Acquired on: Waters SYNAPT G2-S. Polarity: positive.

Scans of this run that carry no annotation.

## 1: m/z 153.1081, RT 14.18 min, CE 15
                   mz    Relative intensity
===========================================
              97.0685                    27
              98.0659                    53
             109.0719                   100
             111.0837                    25
             126.0804                    69
             153.1077                    85

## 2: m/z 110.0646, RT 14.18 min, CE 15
                   mz    Relative intensity
===========================================
              70.0602                    42
              81.9297                    53
              82.9354                    44
              99.9406                    50
             110.0657                   100

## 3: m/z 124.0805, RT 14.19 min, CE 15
                   mz    Relative intensity
===========================================
              81.9398                    59
              83.0537                    54
             124.0821                   100

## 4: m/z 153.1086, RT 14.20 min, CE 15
                   mz    Relative intensity
===========================================
              72.0716                    41
              83.0550                    36
              96.0506                    61
             112.0812                    56
             114.0953                   100
             150.1091                    61
             153.1097                    74

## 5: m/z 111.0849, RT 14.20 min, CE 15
                   mz    Relative intensity
===========================================
              70.0566                    25
             111.0845                    35
             111.0878                   100

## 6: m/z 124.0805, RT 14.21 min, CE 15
                   mz    Relative intensity
===========================================
              82.0590                    75
             124.0807                   100

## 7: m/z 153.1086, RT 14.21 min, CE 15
                   mz    Relative intensity
===========================================
              72.9288                    29
              73.0754                    31
              97.0555                    44
             111.0840                    43
             115.9592                   100
             126.0597                    60

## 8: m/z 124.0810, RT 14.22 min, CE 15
                   mz    Relative intensity
===========================================
              85.0468                    58
              93.2817                    81
             106.2304                    35
             109.0682                    37
             116.9477                   100

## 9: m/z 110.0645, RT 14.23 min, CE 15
                   mz    Relative intensity
===========================================
              53.1428                    59
              55.8223                    55
              73.0103                   100

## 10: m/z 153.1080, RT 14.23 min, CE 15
                   mz    Relative intensity
===========================================
             110.0645                   100
             112.0771                    59
             137.0749                    38

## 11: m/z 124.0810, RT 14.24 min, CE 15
                   mz    Relative intensity
===========================================
              78.2678                   100
             110.0643                    82
             111.0856                    73
             111.4456                    42
             124.0812                    36

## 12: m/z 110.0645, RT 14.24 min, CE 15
                   mz    Relative intensity
===========================================
              72.9302                    16
              81.0369                    42
              91.9592                   100
              95.0540                    64

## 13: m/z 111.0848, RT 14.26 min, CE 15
                   mz    Relative intensity
===========================================
              70.0575                    31
              72.0741                   100
              77.0321                    27
              95.9212                    88
             111.0861                    59

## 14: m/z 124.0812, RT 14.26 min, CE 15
                   mz    Relative intensity
===========================================
              66.0257                   100
              82.0566                    29
             124.0824                    38

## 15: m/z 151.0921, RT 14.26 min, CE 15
                   mz    Relative intensity
===========================================
              70.0589                    86
              93.0364                    20
              94.0569                    47
              95.0526                    75
              97.0571                    49
              98.0660                    46
             121.0412                    42
             124.0812                    25
             135.0879                   100
             136.0787                    67
             140.0309                    33

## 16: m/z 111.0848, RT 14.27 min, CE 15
                   mz    Relative intensity
===========================================
              70.0099                    54
              73.9607                    58
              96.0483                   100
             111.0839                    88

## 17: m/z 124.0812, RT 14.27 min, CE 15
                   mz    Relative intensity
===========================================
              83.0518                    35
             124.0808                   100

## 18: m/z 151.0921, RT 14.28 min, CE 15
                   mz    Relative intensity
===========================================
              67.0203                    23
             106.0598                    53
             108.0773                   100
             109.0550                    33
             112.0804                    15
             114.0964                    21
             128.0721                    15
             137.1028                    24

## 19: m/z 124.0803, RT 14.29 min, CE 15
                   mz    Relative intensity
===========================================
              64.4138                    55
             102.4072                    66
             122.3625                    52
             124.0790                   100

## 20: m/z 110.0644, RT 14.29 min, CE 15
                   mz    Relative intensity
===========================================
              85.0695                    41
              94.0620                    27
              98.9561                   100
             110.0609                    22

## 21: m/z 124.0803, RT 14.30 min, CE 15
                   mz    Relative intensity
===========================================
              75.7560                    33
              84.0505                   100
             124.0837                    63

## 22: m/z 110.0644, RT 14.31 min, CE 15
                   mz    Relative intensity
===========================================
              73.1264                    53
              98.9544                   100
             110.0634                    39

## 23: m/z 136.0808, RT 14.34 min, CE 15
                   mz    Relative intensity
===========================================
              75.2438                    24
              84.5147                    14
              91.0478                    34
              95.0526                    16
             114.4485                   100

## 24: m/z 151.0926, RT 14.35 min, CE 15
                   mz    Relative intensity
===========================================
              97.0534                    32
             107.0523                    17
             110.0634                    47
             111.0753                    40
             121.0488                   100

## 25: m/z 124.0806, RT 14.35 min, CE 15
                   mz    Relative intensity
===========================================
              53.0064                    18
              97.9491                    83
             124.0788                   100

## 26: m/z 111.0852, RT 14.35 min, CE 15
                   mz    Relative intensity
===========================================
              68.0427                    60
              93.0365                   100

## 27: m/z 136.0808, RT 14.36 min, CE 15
                   mz    Relative intensity
===========================================
              95.0547                    23
              98.9559                    21
             111.0469                    46
             121.0324                   100
             136.0774                    63

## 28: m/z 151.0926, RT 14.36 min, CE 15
                   mz    Relative intensity
===========================================
              95.0549                    73
             110.0615                    50
             110.0680                    33
             111.0706                    96
             113.0761                    50
             124.0790                   100
             151.0941                    30

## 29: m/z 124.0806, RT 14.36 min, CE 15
                   mz    Relative intensity
===========================================
              83.0537                    22
              97.0785                    38
             107.0537                    52
             124.0827                   100

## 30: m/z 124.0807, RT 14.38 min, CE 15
                   mz    Relative intensity
===========================================
             111.0724                    49
             124.0800                   100

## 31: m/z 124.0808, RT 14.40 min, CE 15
                   mz    Relative intensity
===========================================
              67.0343                   100
             108.0775                    23
             109.0699                    32
             115.8978                    23
             122.0300                    37

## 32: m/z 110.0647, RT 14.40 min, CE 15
                   mz    Relative intensity
===========================================
              74.0323                    26
              98.5181                   100
             105.7047                    27
             107.2550                    24

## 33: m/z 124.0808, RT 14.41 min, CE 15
                   mz    Relative intensity
===========================================
              69.0724                    27
              70.0547                   100
              76.8409                    29
              80.2332                    35
             124.0818                    87

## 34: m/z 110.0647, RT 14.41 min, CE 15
                   mz    Relative intensity
===========================================
              81.7282                   100
              99.9420                    68
             101.9414                    48

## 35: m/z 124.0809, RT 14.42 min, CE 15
                   mz    Relative intensity
===========================================
              56.0430                    85
              82.0569                   100
              84.0585                    68
              85.0690                    61
             124.0811                    42

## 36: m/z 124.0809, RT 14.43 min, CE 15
                   mz    Relative intensity
===========================================
              69.0401                    49
             120.8935                   100
             124.0797                    43

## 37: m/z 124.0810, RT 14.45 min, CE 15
                   mz    Relative intensity
===========================================
              50.1482                    40
              54.7548                   100
              59.6820                    47
              71.8737                    42
              74.7454                    31
              80.0429                    62
             108.0507                    44
             111.0838                    84

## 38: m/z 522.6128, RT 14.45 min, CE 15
                   mz    Relative intensity
===========================================
              91.1073                     1
              95.0782                     2
             110.0230                     1
             111.0362                     3
             172.8574                     2
             186.8875                     2
             227.1973                     4
             246.8089                     3
             263.1252                     2
             270.3143                     3
             294.0664                     2
             296.1075                     1
             296.3346                     2
             298.3434                     3
             299.3523                     3
             305.9646                     2
             311.9851                     2
             312.2270                     1
             324.1890                     2
             342.9735                     1
             363.7992                     1
             371.1126                     2
             377.1941                     1
             385.0039                     1
             393.8232                     2
             401.1888                     2
             419.8205                     3
             425.8035                     1
             442.9391                     5
             448.5089                     1
             458.0326                     2
             473.1775                     1
             477.1761                     1
             478.1935                     2
             507.4390                     3
             522.6110                   100

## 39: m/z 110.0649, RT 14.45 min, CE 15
                   mz    Relative intensity
===========================================
              61.0892                    41
              81.9574                   100
              97.1373                    91
             110.0635                    65

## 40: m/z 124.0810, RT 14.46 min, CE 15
                   mz    Relative intensity
===========================================
              60.4653                    92
             111.0854                   100
